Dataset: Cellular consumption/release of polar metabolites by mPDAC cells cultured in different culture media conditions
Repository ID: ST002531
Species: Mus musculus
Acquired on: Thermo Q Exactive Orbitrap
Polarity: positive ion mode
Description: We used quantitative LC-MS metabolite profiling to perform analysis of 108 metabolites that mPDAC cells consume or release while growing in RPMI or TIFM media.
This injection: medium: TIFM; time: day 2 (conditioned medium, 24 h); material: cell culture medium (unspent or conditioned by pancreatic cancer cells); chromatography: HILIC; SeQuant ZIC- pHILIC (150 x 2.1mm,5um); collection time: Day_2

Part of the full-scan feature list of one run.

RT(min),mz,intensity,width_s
7.58,170.118,7.4e4,56
7.58,107.674,7.1e4,5
7.58,256.176,5.5e4,16
7.58,180.102,5.0e4,19
7.58,176.129,4.0e4,7
7.60,264.156,5.2e5,12
7.60,118.082,4.8e5,11
7.60,195.135,1.7e5,16
7.60,227.114,1.1e5,14
7.60,286.153,1.0e5,12
7.60,368.219,1.0e5,13
7.60,228.233,5.6e4,8
7.60,586.863,5.3e4,19
7.60,156.139,5.3e4,24
7.60,122.097,4.1e4,17
7.62,84.081,3.8e5,14
7.62,247.148,2.0e5,11
7.62,236.145,1.7e5,18
7.62,131.084,1.3e5,14
7.62,378.170,1.2e5,10
7.62,202.043,1.2e5,16
7.62,226.181,1.2e5,50
7.62,399.892,9.0e4,29
7.62,865.310,8.8e4,23
7.62,390.170,5.9e4,8
7.62,75.114,5.6e4,13
7.62,79.990,5.2e4,10
7.62,205.119,5.1e4,19
7.62,191.165,5.1e4,20
7.62,240.110,4.3e4,14
7.62,146.713,4.2e4,10
7.64,170.093,7.7e5,12
7.64,261.145,3.8e5,13
7.64,118.080,2.7e5,19
7.64,588.192,2.7e5,16
7.64,118.096,2.4e5,11
7.64,310.311,1.6e5,69
7.64,341.175,1.6e5,8
7.64,182.132,1.3e5,8
7.64,254.125,9.6e4,17
7.64,200.129,7.9e4,23
7.64,267.164,7.8e4,5
7.64,261.160,6.6e4,7
7.64,668.127,6.5e4,11
7.64,172.111,6.3e4,22
7.64,254.116,6.1e4,11
7.64,245.196,6.1e4,23
7.64,283.166,6.0e4,24
7.64,128.709,5.8e4,6
7.64,301.950,5.2e4,23
7.64,456.425,5.2e4,13
7.66,158.154,5.5e5,41
7.66,294.599,3.5e5,13
7.66,76.094,3.0e5,12
7.66,196.064,1.8e5,17
7.66,122.100,1.7e5,13
7.66,162.051,1.7e5,14
7.66,212.087,1.7e5,22
7.66,195.088,1.5e5,12
7.66,177.116,9.5e4,12
7.66,158.097,9.4e4,54
7.66,662.501,8.8e4,14
7.66,246.134,8.8e4,20
7.66,135.103,8.5e4,7
7.66,215.103,7.7e4,41
7.66,142.087,7.1e4,50
7.66,188.445,6.7e4,13
7.66,202.108,6.5e4,16
7.66,500.298,6.5e4,10
7.66,180.045,6.4e4,16
7.66,221.041,6.1e4,14
7.66,205.905,5.6e4,8
7.66,206.129,5.5e4,18
7.66,105.067,5.2e4,23
7.66,506.437,4.6e4,13
7.66,312.402,4.4e4,13
7.66,79.115,4.4e4,10
7.68,329.175,5.4e5,10
7.68,119.084,4.1e5,13
7.68,130.082,3.6e5,12
7.68,295.130,2.0e5,12
7.68,212.105,1.9e5,17
7.68,159.493,1.8e5,7
7.68,130.093,1.7e5,10
7.68,265.102,1.7e5,14
7.68,130.100,1.6e5,11
7.68,164.130,1.3e5,8
7.68,243.120,1.2e5,12
7.68,244.118,1.2e5,61
7.68,212.109,1.1e5,8
7.68,335.004,1.1e5,7
7.68,553.787,1.0e5,8
7.68,159.553,8.9e4,13
7.68,189.149,7.6e4,16
7.68,753.776,7.2e4,7
7.68,424.009,6.9e4,12
7.68,196.081,6.4e4,17
7.68,437.017,5.8e4,17
7.68,130.075,5.5e4,8
7.68,108.151,5.5e4,7
7.68,85.261,5.3e4,12
7.68,211.764,5.2e4,13
7.68,320.607,4.5e4,6
7.70,356.219,5.9e5,14
7.70,144.102,4.6e5,18
7.70,250.115,2.7e5,11
7.70,212.085,2.5e5,17
7.70,315.159,1.6e5,14
7.70,360.199,1.3e5,8
7.70,187.108,1.0e5,28
7.70,411.286,9.5e4,14
7.70,522.874,8.9e4,56
7.70,120.066,8.7e4,48
7.70,226.108,8.6e4,24
7.70,355.092,7.2e4,6
7.70,526.433,6.6e4,12
7.70,246.171,6.4e4,51
7.70,130.068,6.0e4,8
7.70,133.074,5.9e4,20
7.70,271.362,5.5e4,7
7.70,94.785,5.1e4,25
7.70,83.062,4.9e4,11
7.70,98.002,4.8e4,10
7.70,97.533,4.7e4,11
7.70,128.082,4.4e4,11
7.70,107.608,4.2e4,10
7.72,166.073,2.2e5,14
7.72,212.106,2.1e5,19
7.72,455.422,1.8e5,13
7.72,300.244,1.8e5,17
7.72,204.107,1.5e5,13
7.72,198.113,9.5e4,53
7.72,215.095,9.3e4,19
7.72,292.118,7.7e4,13
7.72,392.288,6.4e4,12
7.72,469.816,6.0e4,13
7.72,321.203,6.0e4,11
7.72,113.108,5.8e4,7
7.72,330.203,5.7e4,11
7.72,508.364,5.3e4,12
7.72,121.901,4.1e4,11
7.74,339.177,8.4e4,13
7.74,96.081,7.5e4,14
7.74,147.081,6.7e4,35
7.74,173.093,6.6e4,13
7.74,212.113,5.9e4,10
7.74,118.059,5.7e4,13
7.74,411.562,4.8e4,6
7.74,163.076,4.4e4,11
7.74,370.234,4.0e4,11
7.76,273.101,9.7e4,12
7.76,168.069,8.8e4,22
7.76,227.140,6.0e4,36
7.76,136.062,4.8e4,30
7.76,106.972,4.1e4,7
7.78,136.097,8.1e4,18
7.78,204.099,5.7e4,8
7.78,252.145,4.6e4,6
7.78,247.167,4.0e4,8
7.80,175.023,3.4e5,13
7.80,153.041,1.7e5,13
7.80,216.050,1.3e5,11
7.80,224.129,1.3e5,20
7.80,218.987,7.7e4,8
7.80,238.032,7.4e4,5
7.80,648.463,6.3e4,37
7.80,221.093,6.3e4,8
7.80,231.125,5.5e4,8
7.82,152.102,4.4e5,10
7.82,132.068,2.3e5,11
7.82,197.005,1.4e5,11
7.82,161.097,8.3e4,53
7.82,302.148,5.9e4,7
7.82,238.200,4.7e4,8
7.84,175.072,8.4e4,8
7.84,134.091,8.2e4,10
7.84,125.108,6.7e4,35
7.84,138.067,4.4e4,6
7.86,146.981,4.8e5,132
7.86,168.947,8.7e4,5
7.88,216.099,2.1e5,12
7.88,267.159,1.8e5,14
7.88,262.144,1.3e5,17
7.88,194.103,6.9e4,6
7.88,74.060,5.9e4,10
7.90,128.954,4.0e5,44
7.90,400.888,2.7e5,44
7.90,257.125,2.3e5,15
7.90,164.067,1.5e5,37
7.92,142.134,2.5e5,67
7.92,193.134,2.5e5,82
7.92,188.458,1.2e5,5
7.94,116.064,7.5e5,17
7.94,284.100,7.0e5,15
7.94,194.049,4.0e5,13
7.94,95.061,2.9e5,37
7.94,415.212,2.8e5,71
7.94,165.105,2.0e5,18
7.94,341.045,1.4e5,12
7.94,82.048,9.8e4,7
